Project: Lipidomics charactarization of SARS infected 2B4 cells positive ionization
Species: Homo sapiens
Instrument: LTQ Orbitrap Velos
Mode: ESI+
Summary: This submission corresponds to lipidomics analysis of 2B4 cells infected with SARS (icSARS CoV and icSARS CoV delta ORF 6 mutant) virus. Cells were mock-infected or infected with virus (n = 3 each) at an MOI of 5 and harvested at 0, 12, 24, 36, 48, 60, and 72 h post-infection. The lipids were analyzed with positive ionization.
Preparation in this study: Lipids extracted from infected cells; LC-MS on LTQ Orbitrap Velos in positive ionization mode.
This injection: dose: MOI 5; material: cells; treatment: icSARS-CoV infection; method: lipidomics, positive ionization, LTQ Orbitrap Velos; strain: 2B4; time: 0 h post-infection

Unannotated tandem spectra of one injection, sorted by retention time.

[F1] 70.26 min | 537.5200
99.137   4
113.123   3
123.070   3
127.141   6
137.179   3
141.122   7
155.137   11
169.166   6
183.176   5
211.228   2
225.225   18
239.194   13
253.267   3
257.271   2
263.319   10
281.190   49
282.125   14
283.172   4
297.251   13
299.341   4
309.371   3
504.116   27
505.200   10
518.905   6
520.104   100
521.151   29

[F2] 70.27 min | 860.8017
95.085   3
104.106   3
109.101   2
121.101   2
125.000   2
135.116   2
184.073   100
185.076   15
186.076   6
207.997   4
236.027   6
283.018   29
284.020   5
348.739   2
578.515   4
807.228   2

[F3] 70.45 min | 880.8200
551.535   5
552.544   15
553.551   14
577.568   22
578.572   77
579.560   100
580.556   59
581.539   61
582.161   3
605.599   20
606.585   75
607.563   94
608.332   3
635.619   3
863.825   20

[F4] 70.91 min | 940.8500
282.961   4
565.767   5
579.659   5
580.668   7
591.723   6
592.672   15
593.730   12
594.729   4
613.612   9
619.681   6
639.617   6
641.618   16
653.674   7
655.643   13
656.692   20
657.836   5
658.802   8
659.630   13
680.609   7
684.348   5
855.677   9
856.957   6
881.579   5
883.717   4
884.679   7
914.227   5
922.626   34
923.891   100

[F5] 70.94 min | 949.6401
263.203   3
307.318   4
311.273   5
313.322   3
340.038   13
341.121   7
557.716   18
558.616   92
559.571   3
575.678   24
576.687   100
577.648   4
603.613   20
604.624   5
605.657   48
626.587   4
627.695   4
639.609   4
649.541   6
651.567   18
653.670   3
667.660   3
668.634   5
694.656   4
865.670   5
890.344   3
915.948   3
933.618   57

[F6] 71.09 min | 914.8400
282.997   20
564.668   8
565.659   16
566.545   9
567.634   14
587.628   9
591.616   7
593.448   9
603.605   6
607.613   8
608.656   16
609.705   7
628.848   7
629.649   21
630.573   34
631.589   11
632.498   8
640.945   9
641.652   6
653.734   13
654.572   35
658.746   22
659.911   9
770.452   8
878.946   10
879.825   11
896.903   74
897.845   100

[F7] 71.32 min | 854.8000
551.539   24
552.548   74
553.520   69
554.178   3
579.580   28
580.571   96
581.532   100
582.197   5
608.599   4
609.661   5

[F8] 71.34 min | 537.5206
99.135   7
113.151   8
123.131   6
127.055   12
137.163   4
141.091   19
151.144   4
155.100   20
165.145   4
169.120   16
183.130   11
211.221   3
225.187   39
239.172   15
253.270   3
257.322   6
281.205   100
282.084   11
283.015   3
297.224   28
299.298   4
309.294   6
481.092   2
504.150   25
505.093   8
518.613   5
520.090   80
521.103   23

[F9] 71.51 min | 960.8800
575.715   6
576.596   11
577.549   14
578.553   15
579.572   7
603.626   9
604.558   22
605.560   32
606.608   12
607.504   8
631.663   8
632.664   16
633.620   19
634.676   5
658.642   18
659.602   30
660.648   59
661.650   61
662.661   10
663.679   8
677.557   5
685.643   6
686.697   14
687.671   27
688.701   11
689.673   16
925.906   6
943.888   100

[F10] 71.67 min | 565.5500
123.039   9
127.130   12
141.058   11
155.144   17
169.197   20
183.214   23
197.186   15
225.270   12
239.203   28
253.178   38
257.268   6
267.202   7
281.269   63
282.309   10
285.282   10
291.325   28
297.282   23
307.373   6
308.350   6
309.349   76
310.323   8
327.381   6
341.324   16
505.432   5
547.479   30
548.466   16
557.107   7
565.550   100

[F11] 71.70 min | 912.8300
282.942   3
546.505   1
565.640   2
574.570   2
599.555   2
600.635   3
601.487   5
602.599   5
605.451   2
606.690   2
608.729   1
627.563   16
628.648   39
629.607   7
630.633   12
631.548   1
634.634   2
650.575   1
652.646   6
653.654   2
655.666   7
656.672   15
684.697   1
895.982   2
912.836   100

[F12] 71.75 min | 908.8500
551.563   2
552.553   4
553.606   4
577.562   4
578.557   12
579.588   16
580.583   17
581.584   14
605.599   21
606.611   73
607.602   100
608.603   28
609.601   28
633.659   5
634.640   22
635.641   28
663.666   3
891.864   18
